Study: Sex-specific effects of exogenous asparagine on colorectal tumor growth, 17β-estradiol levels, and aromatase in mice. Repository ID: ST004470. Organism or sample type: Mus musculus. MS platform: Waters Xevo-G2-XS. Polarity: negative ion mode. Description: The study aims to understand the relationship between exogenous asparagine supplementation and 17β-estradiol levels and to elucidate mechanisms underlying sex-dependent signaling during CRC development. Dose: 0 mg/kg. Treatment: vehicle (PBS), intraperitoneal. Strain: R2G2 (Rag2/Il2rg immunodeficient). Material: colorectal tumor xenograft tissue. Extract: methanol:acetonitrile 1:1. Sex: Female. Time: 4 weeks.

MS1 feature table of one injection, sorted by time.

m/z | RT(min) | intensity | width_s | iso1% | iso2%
270.205 | 1.62 | 9.4e2 | 2 | - | -
525.352 | 1.62 | 9.3e2 | 3 | - | -
287.084 | 1.63 | 7.0e3 | 2 | 18 | -
94.979 | 1.63 | 5.4e3 | 58 | - | -
125.034 | 1.63 | 5.2e3 | 9 | - | -
253.215 | 1.63 | 4.8e3 | 19 | - | -
476.277 | 1.63 | 4.7e3 | 18 | - | -
311.167 | 1.63 | 3.3e3 | 45 | - | -
280.235 | 1.63 | 3.3e3 | 2 | - | -
285.203 | 1.63 | 3.0e3 | 4 | - | -
246.104 | 1.63 | 2.8e3 | 7 | - | -
1016.622 | 1.63 | 2.3e3 | 4 | - | -
693.619 | 1.63 | 1.9e3 | 49 | - | -
243.084 | 1.63 | 1.9e3 | 8 | - | -
1071.627 | 1.63 | 1.8e3 | 14 | - | -
650.640 | 1.63 | 1.8e3 | 17 | - | -
1018.639 | 1.63 | 1.4e3 | 14 | - | -
1008.790 | 1.63 | 1.4e3 | 2 | - | -
119.015 | 1.63 | 1.3e3 | 18 | - | -
675.511 | 1.63 | 1.1e3 | 8 | - | -
123.977 | 1.63 | 9.7e2 | 6 | - | -
297.243 | 1.63 | 9.2e2 | 3 | - | -
265.147 | 1.63 | 4.5e3 | 10 | - | -
277.057 | 1.63 | 4.1e3 | 11 | - | -
285.093 | 1.63 | 3.4e3 | 3 | - | -
330.234 | 1.63 | 3.2e3 | 14 | - | -
713.490 | 1.63 | 2.9e3 | 10 | - | -
1045.612 | 1.63 | 2.7e3 | 12 | - | -
257.100 | 1.63 | 2.6e3 | 14 | - | -
816.512 | 1.63 | 2.2e3 | 5 | - | -
474.260 | 1.63 | 1.8e3 | 20 | - | -
649.625 | 1.63 | 1.7e3 | 2 | - | -
523.338 | 1.63 | 1.4e3 | 8 | - | -
983.783 | 1.63 | 1.2e3 | 25 | - | -
578.334 | 1.63 | 1.2e3 | 6 | - | -
429.221 | 1.63 | 1.0e3 | 5 | - | -
377.134 | 1.64 | 6.9e3 | 9 | 23 | -
285.207 | 1.64 | 2.8e3 | 2 | - | -
672.554 | 1.64 | 2.5e3 | 12 | - | -
199.168 | 1.64 | 2.4e3 | 11 | - | -
924.610 | 1.64 | 2.2e3 | 12 | - | -
649.632 | 1.64 | 2.0e3 | 11 | - | -
593.169 | 1.64 | 1.8e3 | 9 | - | -
788.527 | 1.64 | 1.6e3 | 3 | - | -
647.613 | 1.64 | 1.6e3 | 13 | - | -
301.099 | 1.64 | 1.5e3 | 13 | - | -
337.235 | 1.64 | 1.4e3 | 16 | - | -
855.706 | 1.64 | 1.3e3 | 5 | - | -
598.537 | 1.64 | 1.3e3 | 11 | - | -
785.678 | 1.64 | 1.2e3 | 12 | - | -
622.609 | 1.64 | 1.1e3 | 12 | - | -
854.722 | 1.64 | 1.1e3 | 4 | - | -
686.610 | 1.64 | 9.9e2 | 14 | - | -
277.217 | 1.64 | 9.2e2 | 4 | - | -
282.251 | 1.64 | 5.3e3 | 13 | - | -
1014.615 | 1.64 | 3.1e3 | 10 | - | -
287.219 | 1.64 | 2.6e3 | 11 | - | -
227.200 | 1.64 | 2.5e3 | 17 | - | -
508.300 | 1.64 | 1.8e3 | 21 | - | -
183.100 | 1.64 | 1.8e3 | 11 | - | -
706.632 | 1.64 | 1.6e3 | 23 | 61 | -
736.530 | 1.64 | 1.4e3 | 10 | - | -
886.599 | 1.64 | 1.2e3 | 7 | - | -
962.743 | 1.64 | 1.1e3 | 6 | - | -
990.784 | 1.64 | 1.1e3 | 8 | - | -
1013.776 | 1.64 | 9.4e2 | 5 | - | -
580.353 | 1.64 | 9.4e2 | 3 | - | -
864.605 | 1.65 | 4.1e3 | 13 | - | -
148.038 | 1.65 | 4.0e3 | 24 | - | -
280.232 | 1.65 | 2.9e3 | 4 | - | -
327.226 | 1.65 | 2.6e3 | 9 | - | -
203.031 | 1.65 | 1.9e3 | 12 | - | -
453.186 | 1.65 | 1.5e3 | 10 | - | -
344.087 | 1.65 | 1.3e3 | 3 | - | -
151.038 | 1.65 | 1.2e3 | 23 | - | -
271.081 | 1.65 | 1.2e3 | 5 | - | -
955.753 | 1.65 | 1.2e3 | 16 | - | -
724.484 | 1.65 | 7.2e3 | 6 | - | -
990.613 | 1.65 | 3.4e3 | 13 | - | -
1016.633 | 1.65 | 2.4e3 | 4 | 71 | -
1069.614 | 1.65 | 2.2e3 | 11 | 73 | -
870.680 | 1.65 | 2.1e3 | 1 | - | -
992.624 | 1.65 | 2.1e3 | 6 | - | -
477.280 | 1.65 | 1.5e3 | 16 | - | -
843.535 | 1.65 | 1.4e3 | 9 | - | -
730.562 | 1.65 | 1.3e3 | 18 | - | -
787.540 | 1.65 | 1.2e3 | 8 | - | -
217.048 | 1.65 | 1.2e3 | 5 | - | -
930.576 | 1.65 | 1.2e3 | 4 | - | -
1073.641 | 1.65 | 1.1e3 | 14 | - | -
673.557 | 1.65 | 1.1e3 | 11 | - | -
1016.802 | 1.65 | 1.1e3 | 17 | - | -
768.545 | 1.65 | 1.1e3 | 6 | - | -
982.601 | 1.65 | 1.0e3 | 8 | - | -
903.616 | 1.65 | 1.0e3 | 4 | - | -
194.013 | 1.65 | 9.5e2 | 2 | - | -
1010.803 | 1.65 | 9.2e2 | 9 | - | -
432.132 | 1.66 | 6.7e3 | 10 | - | -
256.234 | 1.66 | 5.3e3 | 16 | - | -
165.017 | 1.66 | 4.8e3 | 12 | - | -
695.636 | 1.66 | 2.4e3 | 27 | - | -
1015.620 | 1.66 | 2.0e3 | 11 | - | -
939.757 | 1.66 | 1.8e3 | 16 | - | -
1046.618 | 1.66 | 1.7e3 | 16 | - | -
149.022 | 1.66 | 1.4e3 | 23 | - | -
807.510 | 1.66 | 1.3e3 | 3 | - | -
597.527 | 1.66 | 1.2e3 | 32 | - | -
978.747 | 1.66 | 1.1e3 | 16 | - | -
1014.787 | 1.66 | 1.1e3 | 8 | - | -
271.226 | 1.66 | 1.0e3 | 7 | - | -
800.556 | 1.66 | 7.0e3 | 30 | - | -
159.100 | 1.66 | 4.4e3 | 15 | - | -
988.600 | 1.66 | 3.9e3 | 11 | - | -
696.645 | 1.66 | 2.5e3 | 38 | - | -
367.355 | 1.66 | 1.6e3 | 16 | - | -
786.512 | 1.66 | 1.5e3 | 3 | - | -
342.244 | 1.66 | 1.5e3 | 5 | - | -
927.630 | 1.66 | 1.4e3 | 6 | - | -
395.387 | 1.66 | 1.1e3 | 11 | - | -
898.556 | 1.66 | 1.1e3 | 25 | - | -
1005.768 | 1.66 | 1.1e3 | 22 | - | -
994.626 | 1.66 | 1.0e3 | 6 | - | -
91.054 | 1.67 | 2.6e3 | 11 | - | -
815.501 | 1.67 | 2.5e3 | 27 | - | -
991.620 | 1.67 | 1.8e3 | 10 | - | -
154.945 | 1.67 | 1.8e3 | 13 | - | -
572.478 | 1.67 | 1.6e3 | 17 | - | -
289.162 | 1.67 | 1.6e3 | 3 | - | -
925.606 | 1.67 | 1.3e3 | 13 | - | -
668.614 | 1.67 | 1.3e3 | 32 | - | -
781.586 | 1.67 | 1.3e3 | 2 | - | -
332.056 | 1.67 | 1.3e3 | 18 | - | -
305.245 | 1.67 | 1.1e3 | 25 | - | -
835.565 | 1.67 | 6.1e3 | 21 | - | -
874.561 | 1.67 | 4.6e3 | 9 | - | -
285.096 | 1.67 | 3.7e3 | 16 | - | -
782.656 | 1.67 | 1.9e3 | 3 | - | -
1048.640 | 1.67 | 1.3e3 | 6 | - | -
351.215 | 1.67 | 1.0e3 | 17 | - | -
897.604 | 1.67 | 9.8e2 | 2 | - | -
715.493 | 1.68 | 2.0e3 | 17 | - | -
243.088 | 1.68 | 1.2e3 | 3 | - | -
167.106 | 1.68 | 6.8e3 | 12 | - | -
1043.602 | 1.68 | 3.2e3 | 10 | 80 | -
712.983 | 1.68 | 3.0e3 | 20 | - | -
901.608 | 1.68 | 2.2e3 | 17 | 91 | -
993.633 | 1.68 | 1.2e3 | 16 | - | -
297.242 | 1.68 | 1.0e3 | 3 | - | -
837.580 | 1.69 | 6.9e3 | 22 | - | -
839.595 | 1.69 | 6.4e3 | 25 | - | -
759.517 | 1.69 | 4.5e3 | 27 | - | -
280.235 | 1.69 | 3.0e3 | 3 | - | -
926.619 | 1.69 | 2.8e3 | 9 | - | -
284.264 | 1.69 | 2.5e3 | 6 | - | -
954.749 | 1.69 | 2.1e3 | 13 | - | -
871.690 | 1.69 | 1.4e3 | 3 | - | -
1008.795 | 1.69 | 1.4e3 | 11 | - | -
205.027 | 1.69 | 1.3e3 | 12 | - | -
269.247 | 1.69 | 1.2e3 | 4 | - | -
962.749 | 1.69 | 1.1e3 | 18 | - | -
950.602 | 1.69 | 1.0e3 | 2 | - | -
345.091 | 1.69 | 1.4e3 | 7 | - | -
328.231 | 1.69 | 1.1e3 | 14 | - | -
103.002 | 1.69 | 1.1e3 | 8 | - | -
968.634 | 1.70 | 2.3e3 | 8 | - | -
970.647 | 1.70 | 1.3e3 | 14 | - | -
737.494 | 1.70 | 1.3e3 | 3 | - | -
811.673 | 1.70 | 1.2e3 | 13 | - | -
168.109 | 1.70 | 9.9e2 | 9 | - | -
861.570 | 1.70 | 2.0e3 | 4 | - | -
1048.631 | 1.70 | 1.4e3 | 3 | - | -
972.660 | 1.70 | 1.1e3 | 6 | - | -
994.641 | 1.70 | 1.1e3 | 10 | - | -
640.512 | 1.70 | 1.0e3 | 8 | - | -
299.221 | 1.70 | 9.7e2 | 4 | - | -
338.215 | 1.70 | 9.4e2 | 8 | - | -
877.577 | 1.71 | 5.0e3 | 22 | - | -
863.596 | 1.71 | 2.4e3 | 20 | - | -
733.498 | 1.71 | 1.7e3 | 15 | - | -
190.015 | 1.71 | 1.6e3 | 23 | - | -
1020.606 | 1.71 | 1.6e3 | 14 | 65 | 56
929.639 | 1.71 | 1.3e3 | 11 | - | -
967.620 | 1.71 | 1.2e3 | 9 | - | -
961.740 | 1.71 | 1.0e3 | 21 | - | -
874.693 | 1.71 | 9.9e2 | 2 | - | -
942.619 | 1.71 | 3.4e3 | 12 | 54 | -
889.616 | 1.71 | 1.7e3 | 6 | - | -
966.777 | 1.71 | 1.5e3 | 2 | - | -
940.759 | 1.71 | 1.2e3 | 6 | - | -
112.039 | 1.71 | 1.1e3 | 20 | - | -
821.592 | 1.71 | 1.0e3 | 2 | - | -
429.334 | 1.71 | 9.5e2 | 5 | - | -
761.531 | 1.72 | 8.0e3 | 26 | - | -
944.632 | 1.72 | 4.1e3 | 12 | 56 | -
726.497 | 1.72 | 4.1e3 | 11 | - | -
900.608 | 1.72 | 3.6e3 | 17 | - | -
816.536 | 1.72 | 2.9e3 | 3 | - | -
902.619 | 1.72 | 2.0e3 | 1 | - | -
831.596 | 1.72 | 1.8e3 | 4 | - | -
941.603 | 1.72 | 1.7e3 | 15 | - | -
389.268 | 1.72 | 1.5e3 | 13 | - | -
927.624 | 1.72 | 1.4e3 | 4 | - | -
855.700 | 1.72 | 1.2e3 | 3 | - | -
971.649 | 1.72 | 9.6e2 | 9 | - | -
717.520 | 1.72 | 9.3e2 | 3 | - | -
875.553 | 1.72 | 2.7e3 | 5 | - | -
966.618 | 1.72 | 2.3e3 | 14 | - | -
924.600 | 1.72 | 2.0e3 | 3 | - | -
870.714 | 1.72 | 1.4e3 | 4 | - | -
809.541 | 1.72 | 9.5e2 | 2 | - | -
1019.602 | 1.73 | 1.9e3 | 9 | - | -
807.509 | 1.73 | 1.7e3 | 6 | - | -
925.617 | 1.73 | 1.4e3 | 9 | - | -
683.591 | 1.73 | 1.2e3 | 20 | - | -
952.732 | 1.73 | 1.1e3 | 6 | - | -
996.580 | 1.73 | 1.0e3 | 1 | - | -
598.532 | 1.73 | 9.5e2 | 3 | - | -
824.576 | 1.74 | 8.7e3 | 24 | - | -
892.601 | 1.74 | 4.8e3 | 21 | - | -
746.790 | 1.74 | 3.1e3 | 10 | - | -
964.599 | 1.74 | 2.7e3 | 13 | 59 | -
280.232 | 1.74 | 2.5e3 | 2 | - | -
928.635 | 1.74 | 2.4e3 | 21 | - | -
946.646 | 1.74 | 1.5e3 | 5 | - | -
712.625 | 1.74 | 1.5e3 | 10 | - | -
934.583 | 1.74 | 1.4e3 | 7 | - | -
1006.768 | 1.74 | 1.1e3 | 6 | - | -
990.786 | 1.74 | 1.1e3 | 2 | - | -
913.586 | 1.74 | 1.0e3 | 5 | - | -
952.633 | 1.74 | 1.0e3 | 4 | - | -
598.535 | 1.74 | 9.6e2 | 10 | - | -
895.588 | 1.74 | 1.8e3 | 2 | - | -
859.532 | 1.74 | 1.7e3 | 17 | - | -
601.512 | 1.74 | 1.7e3 | 36 | - | -
932.579 | 1.74 | 1.4e3 | 12 | - | -
685.606 | 1.74 | 1.1e3 | 35 | - | -
467.316 | 1.74 | 9.6e2 | 2 | - | -
157.085 | 1.75 | 2.7e3 | 15 | - | -
709.608 | 1.75 | 1.9e3 | 55 | - | -
714.505 | 1.75 | 1.6e3 | 5 | - | -
737.525 | 1.75 | 1.3e3 | 5 | - | -
783.514 | 1.75 | 1.2e3 | 14 | - | -
155.105 | 1.75 | 1.2e3 | 8 | - | -
1000.610 | 1.75 | 1.1e3 | 3 | - | -
127.038 | 1.75 | 1.1e3 | 5 | - | -
954.563 | 1.75 | 1.0e3 | 4 | 81 | -
940.603 | 1.75 | 3.0e3 | 14 | 52 | -
711.622 | 1.75 | 2.9e3 | 53 | - | -
902.623 | 1.75 | 1.8e3 | 4 | - | -
217.002 | 1.75 | 1.3e3 | 4 | - | -
821.577 | 1.75 | 1.0e3 | 3 | - | -
874.557 | 1.76 | 4.7e3 | 17 | 57 | -
293.176 | 1.76 | 1.9e3 | 15 | - | -
675.513 | 1.76 | 1.7e3 | 15 | - | -
898.607 | 1.76 | 1.6e3 | 5 | - | -
600.501 | 1.76 | 1.5e3 | 57 | - | -
871.696 | 1.76 | 1.3e3 | 2 | - | -
874.680 | 1.76 | 1.2e3 | 7 | - | -
185.043 | 1.76 | 3.4e3 | 20 | - | -
882.622 | 1.76 | 3.3e3 | 3 | - | -
940.594 | 1.76 | 2.4e3 | 2 | - | -
280.235 | 1.76 | 2.1e3 | 4 | - | -
912.586 | 1.76 | 1.9e3 | 8 | - | -
734.507 | 1.76 | 1.3e3 | 6 | - | -
717.516 | 1.76 | 1.0e3 | 2 | - | -
984.615 | 1.76 | 1.0e3 | 7 | - | -
732.496 | 1.76 | 9.8e2 | 11 | - | -
893.603 | 1.77 | 2.4e3 | 25 | - | -
808.611 | 1.77 | 1.5e3 | 5 | - | -
881.606 | 1.77 | 3.4e3 | 17 | - | -
748.672 | 1.77 | 2.9e3 | 15 | - | -
513.273 | 1.77 | 2.7e3 | 19 | 31 | -
199.095 | 1.77 | 1.8e3 | 5 | - | -
713.637 | 1.77 | 1.6e3 | 11 | - | -
799.540 | 1.77 | 1.5e3 | 7 | - | -
897.605 | 1.77 | 1.3e3 | 4 | - | -
297.150 | 1.77 | 1.3e3 | 13 | - | -
599.497 | 1.78 | 3.1e3 | 62 | - | -
884.539 | 1.78 | 2.6e3 | 9 | - | -
781.591 | 1.78 | 2.2e3 | 7 | - | -
280.232 | 1.78 | 2.2e3 | 2 | - | -
916.611 | 1.78 | 2.0e3 | 3 | 75 | -
170.995 | 1.78 | 1.4e3 | 8 | - | -
466.305 | 1.78 | 9.7e2 | 10 | - | -
948.589 | 1.78 | 9.7e2 | 3 | - | -
865.575 | 1.78 | 4.4e3 | 18 | - | -
938.557 | 1.78 | 1.5e3 | 3 | - | -
763.542 | 1.78 | 1.4e3 | 2 | - | -
946.635 | 1.78 | 1.3e3 | 3 | - | -
927.614 | 1.78 | 9.4e2 | 5 | - | -
954.748 | 1.79 | 1.3e3 | 7 | - | -
923.569 | 1.79 | 9.9e2 | 2 | - | -
880.601 | 1.79 | 7.2e3 | 29 | - | -
895.578 | 1.79 | 1.9e3 | 3 | - | -
909.567 | 1.79 | 1.3e3 | 14 | - | -
917.618 | 1.79 | 1.2e3 | 3 | - | -
666.600 | 1.79 | 1.1e3 | 15 | - | -
925.593 | 1.79 | 1.1e3 | 1 | - | -
477.274 | 1.79 | 9.7e2 | 5 | - | -
227.064 | 1.80 | 5.5e3 | 9 | 16 | -
816.549 | 1.80 | 3.3e3 | 10 | - | -
715.487 | 1.80 | 1.4e3 | 2 | - | -
966.608 | 1.80 | 1.3e3 | 3 | - | -
996.579 | 1.80 | 1.0e3 | 7 | - | -
750.687 | 1.80 | 9.7e2 | 11 | - | -
866.587 | 1.80 | 8.9e3 | 17 | 54 | -
864.576 | 1.80 | 8.0e3 | 18 | - | -
825.580 | 1.80 | 4.3e3 | 24 | - | -
674.510 | 1.80 | 3.6e3 | 16 | - | -
890.591 | 1.80 | 3.2e3 | 23 | 61 | -
894.607 | 1.80 | 2.9e3 | 17 | - | -
950.594 | 1.80 | 1.9e3 | 3 | 61 | 66
922.583 | 1.80 | 1.8e3 | 12 | - | -
698.465 | 1.80 | 1.7e3 | 2 | - | -
722.660 | 1.81 | 6.8e3 | 11 | - | -
916.601 | 1.81 | 2.1e3 | 8 | - | -
719.538 | 1.81 | 1.8e3 | 3 | - | -
205.106 | 1.81 | 1.7e3 | 14 | - | -
722.783 | 1.81 | 1.6e3 | 8 | - | -
934.569 | 1.81 | 1.2e3 | 5 | - | -
956.587 | 1.81 | 1.1e3 | 7 | - | -
135.943 | 1.81 | 1.1e3 | 27 | - | -
805.587 | 1.81 | 3.2e3 | 16 | - | -
282.251 | 1.81 | 3.0e3 | 3 | - | -
896.604 | 1.81 | 2.1e3 | 3 | - | -
250.038 | 1.81 | 1.9e3 | 5 | - | -
922.576 | 1.81 | 1.7e3 | 7 | 67 | -
898.598 | 1.81 | 1.6e3 | 3 | - | -
712.634 | 1.81 | 1.4e3 | 6 | - | -
809.505 | 1.81 | 1.0e3 | 4 | - | -
710.970 | 1.82 | 2.1e3 | 14 | - | -
327.230 | 1.82 | 2.0e3 | 10 | - | -
895.591 | 1.82 | 1.8e3 | 2 | - | -
199.169 | 1.82 | 1.6e3 | 11 | - | -
889.591 | 1.82 | 1.6e3 | 3 | - | -
601.517 | 1.82 | 1.6e3 | 3 | 46 | -
216.999 | 1.82 | 1.5e3 | 8 | - | -
807.519 | 1.82 | 1.5e3 | 5 | - | -
734.506 | 1.82 | 1.2e3 | 8 | - | -
736.525 | 1.82 | 2.5e3 | 32 | - | -
905.612 | 1.82 | 1.1e3 | 3 | - | -
884.545 | 1.83 | 3.1e3 | 3 | 64 | -
873.678 | 1.83 | 1.8e3 | 9 | - | -
932.590 | 1.83 | 1.2e3 | 5 | - | -
477.283 | 1.83 | 1.0e3 | 7 | - | -
215.091 | 1.83 | 9.5e2 | 3 | - | -
946.648 | 1.83 | 1.3e3 | 8 | - | -
882.621 | 1.84 | 4.1e3 | 6 | - | -
871.583 | 1.84 | 3.6e3 | 9 | - | -
895.578 | 1.84 | 1.6e3 | 2 | - | -
809.518 | 1.84 | 1.0e3 | 3 | - | -
1001.611 | 1.84 | 9.3e2 | 5 | - | -
882.615 | 1.85 | 4.0e3 | 24 | - | -
710.966 | 1.85 | 2.2e3 | 3 | - | -
950.580 | 1.85 | 1.9e3 | 4 | 60 | -
280.232 | 1.85 | 1.8e3 | 4 | - | -
998.592 | 1.85 | 1.3e3 | 4 | - | -
757.588 | 1.85 | 1.2e3 | 9 | - | -
970.569 | 1.85 | 1.1e3 | 6 | - | -
981.761 | 1.85 | 9.5e2 | 4 | - | -
145.086 | 1.85 | 8.2e3 | 20 | - | -
789.524 | 1.85 | 7.9e3 | 9 | - | -
165.053 | 1.85 | 3.0e3 | 18 | - | -
861.548 | 1.85 | 1.9e3 | 13 | - | -
910.580 | 1.85 | 1.8e3 | 13 | - | -
975.594 | 1.85 | 1.7e3 | 6 | - | -
217.002 | 1.85 | 1.5e3 | 3 | - | -
913.599 | 1.85 | 1.3e3 | 8 | - | -
911.571 | 1.85 | 1.2e3 | 14 | - | -
217.141 | 1.85 | 1.1e3 | 4 | - | -
820.580 | 1.86 | 2.9e3 | 12 | - | -
716.517 | 1.86 | 2.7e3 | 19 | - | -
785.521 | 1.86 | 1.5e3 | 22 | - | -
747.628 | 1.86 | 1.1e3 | 5 | - | -
939.563 | 1.86 | 1.0e3 | 7 | - | -
900.597 | 1.86 | 1.7e3 | 3 | - | -
828.684 | 1.86 | 1.6e3 | 6 | - | -
718.535 | 1.87 | 4.4e3 | 14 | - | -
883.531 | 1.87 | 4.0e3 | 19 | - | -
902.589 | 1.87 | 2.4e3 | 6 | - | -
285.207 | 1.87 | 1.9e3 | 5 | - | -
930.612 | 1.87 | 1.7e3 | 8 | - | -
928.614 | 1.87 | 1.5e3 | 4 | - | -
133.049 | 1.87 | 1.2e3 | 12 | - | -
121.027 | 1.87 | 8.5e3 | 17 | 11 | -
869.606 | 1.87 | 6.6e3 | 20 | - | -
918.617 | 1.87 | 2.2e3 | 11 | 67 | -
926.601 | 1.87 | 1.9e3 | 10 | - | -
690.504 | 1.87 | 1.6e3 | 12 | 45 | -
708.641 | 1.87 | 1.3e3 | 4 | - | -
1002.623 | 1.87 | 1.2e3 | 9 | - | -
960.612 | 1.87 | 1.1e3 | 11 | - | -
210.043 | 1.88 | 7.5e3 | 8 | - | -
826.674 | 1.88 | 2.7e3 | 6 | 50 | -
920.634 | 1.88 | 2.6e3 | 8 | - | -
216.999 | 1.88 | 1.9e3 | 2 | - | -
958.595 | 1.88 | 1.1e3 | 7 | 68 | 87
710.662 | 1.88 | 9.9e2 | 10 | - | -
814.590 | 1.88 | 9.5e3 | 20 | 43 | -
886.584 | 1.88 | 2.2e3 | 9 | - | -
